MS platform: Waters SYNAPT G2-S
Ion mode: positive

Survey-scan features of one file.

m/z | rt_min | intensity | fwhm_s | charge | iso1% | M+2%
347.1854 | 0.31 | 9.3e2 | 41 | - | - | -
840.6390 | 0.39 | 4.3e2 | 29 | - | - | -
796.7266 | 0.39 | 3.3e2 | 49 | - | - | -
812.6026 | 0.39 | 3.2e2 | 32 | - | - | -
818.6788 | 0.53 | 6.0e2 | 54 | - | - | -
720.5206 | 0.53 | 4.1e2 | 17 | - | - | -
678.4729 | 0.53 | 3.3e2 | 25 | - | - | -
224.1279 | 0.58 | 5.0e2 | 20 | - | - | -
842.6532 | 0.58 | 4.2e2 | 29 | - | - | -
516.5415 | 0.58 | 4.2e2 | 25 | - | - | -
552.6347 | 0.58 | 4.1e2 | 49 | - | - | -
802.6383 | 0.64 | 5.2e2 | 45 | - | - | -
429.2966 | 0.64 | 5.0e2 | 29 | - | - | -
170.1368 | 0.64 | 4.7e2 | 41 | - | - | -
790.6227 | 0.64 | 4.3e2 | 33 | - | - | -
679.4356 | 0.64 | 4.1e2 | 37 | - | - | -
831.6661 | 0.72 | 8.4e2 | 32 | - | - | -
495.5992 | 0.72 | 6.1e2 | 36 | - | - | -
790.6378 | 0.72 | 5.6e2 | 44 | - | - | -
799.6076 | 0.72 | 5.4e2 | 17 | - | - | -
431.3883 | 0.72 | 5.1e2 | 29 | - | - | -
820.7459 | 0.72 | 3.5e2 | 41 | - | - | -
283.0498 | 0.78 | 5.7e2 | 17 | - | - | -
723.5044 | 0.78 | 5.4e2 | 29 | - | - | -
847.6947 | 0.78 | 4.8e2 | 17 | - | - | -
120.1023 | 0.78 | 2.8e2 | 25 | - | - | -
761.2043 | 0.86 | 1.7e3 | 32 | - | - | -
841.6686 | 0.86 | 1.3e3 | 57 | - | - | -
787.5945 | 0.86 | 1.0e3 | 41 | - | - | -
237.2331 | 0.86 | 6.2e2 | 49 | - | - | -
734.5331 | 0.86 | 5.7e2 | 20 | - | - | -
693.4467 | 0.86 | 4.3e2 | 20 | - | - | -
371.3250 | 0.86 | 4.3e2 | 45 | - | - | -
845.7172 | 0.86 | 3.9e2 | 29 | - | - | -
785.5915 | 0.86 | 3.8e2 | 41 | - | - | -
666.6012 | 0.86 | 3.6e2 | 45 | - | - | -
780.1449 | 0.92 | 1.9e3 | 29 | - | - | -
708.1324 | 0.92 | 7.4e2 | 41 | - | - | -
787.6240 | 0.92 | 5.7e2 | 41 | - | - | -
410.1862 | 0.92 | 5.3e2 | 57 | - | - | -
323.1970 | 0.92 | 5.3e2 | 49 | - | - | -
843.6832 | 1.00 | 2.0e3 | 49 | - | - | -
789.6251 | 1.00 | 7.3e2 | 29 | - | - | -
312.3608 | 1.00 | 6.3e2 | 45 | - | - | -
816.6608 | 1.00 | 5.2e2 | 32 | - | - | -
158.0137 | 1.00 | 5.2e2 | 36 | - | - | -
788.6162 | 1.00 | 5.1e2 | 29 | - | - | -
523.5964 | 1.00 | 3.5e2 | 41 | - | - | -
832.6781 | 1.06 | 8.2e2 | 29 | - | - | -
830.6687 | 1.06 | 7.8e2 | 54 | - | - | -
673.3405 | 1.06 | 6.7e2 | 49 | - | - | -
832.6356 | 1.06 | 4.5e2 | 24 | - | - | -
158.1538 | 1.06 | 4.3e2 | 49 | - | - | -
193.1459 | 1.06 | 3.6e2 | 32 | - | - | -
538.1620 | 1.12 | 1.4e3 | 44 | - | - | -
752.2269 | 1.12 | 9.6e2 | 20 | - | - | -
473.3210 | 1.26 | 6.8e3 | 22 | - | - | -
267.2104 | 1.35 | 7.2e3 | 17 | - | - | -
159.1170 | 1.35 | 6.6e3 | 17 | - | - | -
173.1324 | 1.35 | 5.9e3 | 17 | - | - | -
201.1637 | 1.35 | 4.7e3 | 17 | - | - | -
147.1169 | 1.35 | 4.4e3 | 17 | - | - | -
109.1014 | 1.35 | 4.2e3 | 17 | - | - | -
133.0646 | 1.35 | 2.7e3 | 17 | - | - | -
441.2964 | 1.35 | 2.2e3 | 30 | - | - | -
371.2278 | 1.41 | 2.8e3 | 22 | - | - | -
439.3191 | 1.49 | 6.1e3 | 16 | - | - | -
309.2204 | 1.49 | 5.0e3 | 26 | - | - | -
415.2479 | 1.49 | 2.4e3 | 42 | - | - | -
347.1836 | 1.55 | 3.1e3 | 16 | - | - | -
539.2438 | 1.70 | 2.5e3 | 26 | - | - | -
627.2980 | 1.76 | 5.6e3 | 18 | - | - | -
830.5046 | 1.76 | 5.5e3 | 21 | - | - | -
353.2465 | 1.91 | 4.4e3 | 42 | - | - | -
349.1824 | 1.99 | 4.8e3 | 38 | - | - | -
393.2082 | 1.99 | 4.2e3 | 42 | - | - | -
106.0288 | 1.99 | 2.4e3 | 42 | - | - | -
515.3130 | 2.05 | 4.9e3 | 26 | - | - | -
665.3448 | 2.05 | 2.6e3 | 16 | - | - | -
161.1325 | 2.05 | 1.3e3 | 16 | - | - | -
450.2654 | 2.11 | 6.9e3 | 21 | 1 | 35 | -
126.0221 | 2.11 | 4.3e3 | 26 | - | - | -
713.4203 | 2.11 | 2.7e3 | 25 | - | - | -
202.1800 | 2.11 | 2.2e3 | 42 | - | - | -
751.2347 | 2.11 | 1.7e3 | 38 | - | - | -
376.2592 | 2.11 | 1.3e3 | 30 | - | - | -
175.1476 | 2.11 | 1.2e3 | 25 | - | - | -
536.2630 | 2.20 | 7.1e3 | 25 | - | - | -
335.2367 | 2.20 | 4.7e3 | 30 | - | - | -
417.2600 | 2.20 | 4.1e3 | 33 | - | - | -
514.2821 | 2.20 | 3.8e3 | 25 | - | - | -
453.1664 | 2.20 | 3.6e3 | 30 | - | - | -
473.2644 | 2.20 | 3.4e3 | 35 | - | - | -
316.2111 | 2.20 | 3.2e3 | 30 | - | - | -
430.2425 | 2.20 | 3.0e3 | 30 | - | - | -
122.0239 | 2.20 | 2.8e3 | 30 | - | - | -
768.5371 | 2.20 | 2.2e3 | 37 | - | - | -
536.2384 | 2.20 | 1.5e3 | 21 | - | - | -
289.1393 | 2.20 | 1.0e3 | 25 | - | - | -
574.2188 | 2.26 | 6.7e3 | 30 | 1 | 25 | -
549.3377 | 2.26 | 6.4e3 | 26 | 1 | 38 | -
432.2789 | 2.26 | 5.8e3 | 35 | 1 | 27 | -
593.3637 | 2.26 | 5.2e3 | 46 | - | - | -
327.2004 | 2.26 | 5.1e3 | 51 | - | - | -
505.3112 | 2.26 | 4.8e3 | 22 | - | - | -
461.2857 | 2.26 | 4.7e3 | 35 | - | - | -
411.1825 | 2.26 | 4.3e3 | 35 | - | - | -
437.2345 | 2.26 | 3.8e3 | 42 | - | - | -
389.1726 | 2.26 | 3.2e3 | 33 | - | - | -
485.3568 | 2.26 | 3.0e3 | 37 | - | - | -
288.2892 | 2.26 | 3.0e3 | 30 | - | - | -
388.2529 | 2.26 | 2.4e3 | 30 | - | - | -
367.1556 | 2.26 | 2.2e3 | 42 | - | - | -
558.2509 | 2.26 | 2.0e3 | 115 | - | - | -
484.3837 | 2.26 | 1.9e3 | 33 | - | - | -
607.3877 | 2.26 | 1.9e3 | 47 | - | - | -
831.4979 | 2.26 | 1.7e3 | 30 | - | - | -
731.5382 | 2.26 | 1.7e3 | 42 | - | - | -
780.1446 | 2.26 | 1.6e3 | 42 | - | - | -
762.5820 | 2.26 | 1.6e3 | 38 | - | - | -
444.3827 | 2.26 | 1.2e3 | 30 | - | - | -
587.2884 | 2.34 | 6.5e3 | 17 | - | - | -
547.3323 | 2.34 | 4.7e3 | 21 | - | - | -
503.3039 | 2.34 | 4.7e3 | 26 | - | - | -
613.3394 | 2.34 | 4.4e3 | 30 | - | - | -
637.3902 | 2.34 | 4.4e3 | 26 | - | - | -
591.3583 | 2.34 | 2.9e3 | 26 | - | - | -
681.4167 | 2.34 | 2.8e3 | 33 | - | - | -
825.5615 | 2.34 | 1.9e3 | 30 | - | - | -
693.4355 | 2.34 | 1.7e3 | 21 | - | - | -
233.0789 | 2.34 | 1.7e3 | 54 | - | - | -
660.4865 | 2.34 | 1.6e3 | 33 | - | - | -
154.0498 | 2.34 | 1.4e3 | 22 | - | - | -
637.2548 | 2.34 | 1.2e3 | 63 | - | - | -
780.1562 | 2.34 | 1.1e3 | 38 | - | - | -
820.5832 | 2.34 | 1.1e3 | 30 | - | - | -
701.3940 | 2.40 | 4.8e3 | 12 | - | - | -
543.2648 | 2.40 | 3.6e3 | 30 | - | - | -
745.4162 | 2.40 | 2.5e3 | 16 | - | - | -
405.1588 | 2.40 | 2.2e3 | 25 | - | - | -
702.4069 | 2.40 | 2.1e3 | 42 | - | - | -
704.5136 | 2.40 | 1.8e3 | 22 | - | - | -
769.4726 | 2.40 | 1.7e3 | 38 | - | - | -
725.4383 | 2.40 | 1.7e3 | 47 | - | - | -
738.4537 | 2.40 | 1.6e3 | 47 | - | - | -
285.3341 | 2.40 | 1.2e3 | 68 | - | - | -
119.0354 | 2.40 | 1.2e3 | 30 | - | - | -
705.1298 | 2.48 | 3.2e3 | 47 | 1 | 70 | -
194.1540 | 2.48 | 3.0e3 | 223 | - | - | -
357.1593 | 2.48 | 2.5e3 | 38 | - | - | -
769.5466 | 2.48 | 2.4e3 | 50 | - | - | -
823.5575 | 2.48 | 2.1e3 | 42 | - | - | -
803.5401 | 2.48 | 1.9e3 | 30 | - | - | -
790.5292 | 2.48 | 1.8e3 | 64 | - | - | -
781.1460 | 2.48 | 1.8e3 | 42 | - | - | -
688.1963 | 2.48 | 1.8e3 | 181 | - | - | -
826.5205 | 2.48 | 1.7e3 | 26 | - | - | -
284.1143 | 2.48 | 1.6e3 | 42 | - | - | -
515.5361 | 2.48 | 1.5e3 | 257 | - | - | -
341.1841 | 2.48 | 1.5e3 | 21 | - | - | -
359.1754 | 2.48 | 1.4e3 | 38 | - | - | -
112.8962 | 2.48 | 1.4e3 | 35 | - | - | -
752.2326 | 2.48 | 1.1e3 | 52 | - | - | -
375.2136 | 2.48 | 8.8e2 | 38 | - | - | -
149.0235 | 2.48 | 8.7e2 | 43 | - | - | -
285.0979 | 2.54 | 7.2e3 | 33 | 1 | 19 | -
636.2530 | 2.54 | 4.3e3 | 66 | - | - | -
828.5024 | 2.54 | 4.1e3 | 30 | 1 | 69 | -
835.2402 | 2.54 | 2.6e3 | 75 | 1 | 51 | -
181.1083 | 2.54 | 2.5e3 | 30 | - | - | -
489.3154 | 2.54 | 2.1e3 | 51 | - | - | -
634.1924 | 2.54 | 1.8e3 | 152 | - | - | -
457.2698 | 2.54 | 8.5e2 | 38 | - | - | -
122.0713 | 2.61 | 4.1e3 | 30 | - | - | -
288.2163 | 2.61 | 3.2e3 | 30 | - | - | -
799.5450 | 2.61 | 2.6e3 | 63 | - | - | -
849.5549 | 2.61 | 2.0e3 | 55 | - | - | -
445.2898 | 2.61 | 1.5e3 | 35 | - | - | -
368.4242 | 2.61 | 1.4e3 | 68 | - | - | -
631.1125 | 2.61 | 9.7e2 | 21 | - | - | -
802.5329 | 2.69 | 6.7e3 | 50 | - | - | -
428.3718 | 2.69 | 5.2e3 | 38 | 1 | 26 | -
211.1188 | 2.69 | 3.7e3 | 33 | - | - | -
533.3391 | 2.69 | 3.0e3 | 21 | - | - | -
482.2896 | 2.69 | 2.9e3 | 33 | - | - | -
761.4483 | 2.69 | 2.2e3 | 52 | - | - | -
836.5984 | 2.69 | 2.1e3 | 38 | - | - | -
513.2968 | 2.69 | 1.9e3 | 110 | - | - | -
688.3314 | 2.69 | 1.6e3 | 30 | - | - | -
786.4528 | 2.69 | 1.2e3 | 21 | - | - | -
772.5806 | 2.69 | 1.1e3 | 38 | - | - | -
424.3403 | 2.75 | 7.1e3 | 35 | 1 | 27 | -
552.3080 | 2.75 | 6.6e3 | 51 | 1 | 36 | -
790.5403 | 2.75 | 3.5e3 | 26 | 1 | 49 | -
744.5518 | 2.75 | 2.9e3 | 33 | - | - | -
577.3667 | 2.75 | 2.8e3 | 22 | - | - | -
555.3521 | 2.75 | 2.8e3 | 17 | - | - | -
770.5025 | 2.75 | 2.2e3 | 63 | - | - | -
800.5292 | 2.75 | 1.9e3 | 30 | - | - | -
793.5552 | 2.75 | 1.7e3 | 64 | - | - | -
